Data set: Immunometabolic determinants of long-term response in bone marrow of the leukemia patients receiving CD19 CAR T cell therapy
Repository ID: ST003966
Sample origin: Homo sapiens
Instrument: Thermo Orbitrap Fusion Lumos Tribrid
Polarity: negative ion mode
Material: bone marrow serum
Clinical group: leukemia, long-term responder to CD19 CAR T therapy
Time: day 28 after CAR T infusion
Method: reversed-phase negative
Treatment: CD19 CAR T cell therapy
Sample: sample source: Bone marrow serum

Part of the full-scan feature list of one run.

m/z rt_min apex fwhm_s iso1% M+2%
435.045 9.23 2.6e5 4 - -
435.008 9.24 1.1e6 45 - -
271.191 9.24 9.6e5 2 - -
367.020 9.24 7.6e5 59 - -
304.986 9.24 4.9e5 74 - -
521.043 9.24 4.2e5 59 - -
473.043 9.24 3.8e5 45 - -
383.032 9.24 3.7e5 49 - -
352.086 9.24 3.4e5 5 - -
405.036 9.24 2.7e5 23 - -
397.011 9.25 1.0e6 48 - -
285.207 9.25 1.0e6 4 - -
248.996 9.25 5.9e5 81 - -
431.052 9.25 3.1e5 26 - -
491.054 9.25 2.6e5 34 - -
527.053 9.25 2.4e5 4 - -
609.039 9.25 2.4e5 5 - -
371.190 9.26 4.8e5 6 - -
415.058 9.26 3.4e5 31 - -
403.039 9.26 3.1e5 32 - -
553.032 9.26 3.0e5 29 - -
503.053 9.26 2.9e5 19 - -
269.002 9.27 6.6e5 89 - -
437.043 9.28 2.4e5 13 - -
597.039 9.29 2.2e5 5 - -
178.295 9.30 5.9e5 12 - -
449.043 9.30 4.6e5 52 - -
465.055 9.30 4.0e5 59 - -
447.064 9.30 2.5e5 9 - -
443.034 9.31 4.4e5 65 - -
493.050 9.31 4.2e5 56 - -
509.044 9.31 4.1e5 84 - -
565.031 9.31 4.1e5 51 - -
378.983 9.31 3.1e5 29 - -
176.998 9.31 2.8e5 4 - -
720.539 9.31 2.4e5 5 - -
383.051 9.32 2.6e5 4 - -
419.014 9.33 9.2e5 38 - -
401.023 9.33 7.6e5 28 - -
393.017 9.33 7.5e5 70 - -
421.030 9.33 5.4e5 38 - -
423.027 9.33 5.0e5 49 - -
409.030 9.33 4.8e5 58 - -
425.043 9.33 2.6e5 16 - -
205.009 9.33 2.5e5 14 - -
397.223 9.34 1.1e6 3 - -
392.998 9.34 8.3e5 46 - -
511.021 9.34 8.0e5 42 - -
356.979 9.34 6.0e5 8 - -
455.034 9.34 5.3e5 41 - -
463.040 9.34 5.1e5 55 - -
448.987 9.34 4.7e5 39 - -
417.037 9.34 4.7e5 76 - -
553.050 9.34 3.4e5 32 - -
380.980 9.34 3.2e5 16 - -
320.979 9.34 3.1e5 9 - -
143.071 9.34 2.6e5 5 - -
360.992 9.35 7.1e5 31 - -
433.030 9.35 5.4e5 41 - -
312.172 9.35 4.8e5 38 - -
541.051 9.35 3.4e5 60 - -
485.043 9.35 3.3e5 39 - -
206.988 9.35 2.5e5 6 - -
439.020 9.36 7.0e5 36 - -
340.985 9.36 6.2e5 22 - -
368.979 9.36 3.4e5 30 - -
453.036 9.37 4.2e5 48 - -
494.326 9.37 3.7e5 16 - -
209.004 9.37 3.2e5 5 - -
575.035 9.37 3.0e5 42 - -
548.999 9.37 2.6e5 5 - -
471.027 9.38 6.5e5 36 - -
483.027 9.38 6.2e5 52 - -
555.350 9.38 4.7e5 14 - -
589.031 9.38 3.6e5 75 - -
400.986 9.39 4.8e5 45 - -
495.046 9.39 4.6e5 45 - -
445.049 9.39 3.3e5 37 - -
516.993 9.39 3.0e5 17 - -
452.999 9.40 9.3e5 37 - -
282.981 9.40 5.4e5 33 - -
525.056 9.40 3.8e5 62 - -
309.016 9.40 2.2e5 6 - -
581.044 9.41 3.5e5 46 - -
601.031 9.41 3.1e5 33 - -
491.053 9.41 2.4e5 3 - -
521.005 9.42 7.0e5 31 - -
523.040 9.42 5.5e5 44 - -
441.037 9.42 4.9e5 45 - -
436.987 9.42 3.8e5 57 - -
538.996 9.42 3.4e5 30 - -
573.037 9.42 3.2e5 9 - -
507.046 9.42 3.1e5 32 - -
505.050 9.42 3.0e5 32 - -
609.039 9.42 2.5e5 7 - -
599.035 9.43 3.9e5 64 - -
148.919 9.43 2.2e5 9 - -
487.040 9.44 3.5e5 46 - -
457.011 9.45 7.4e5 47 - -
427.002 9.45 7.3e5 54 - -
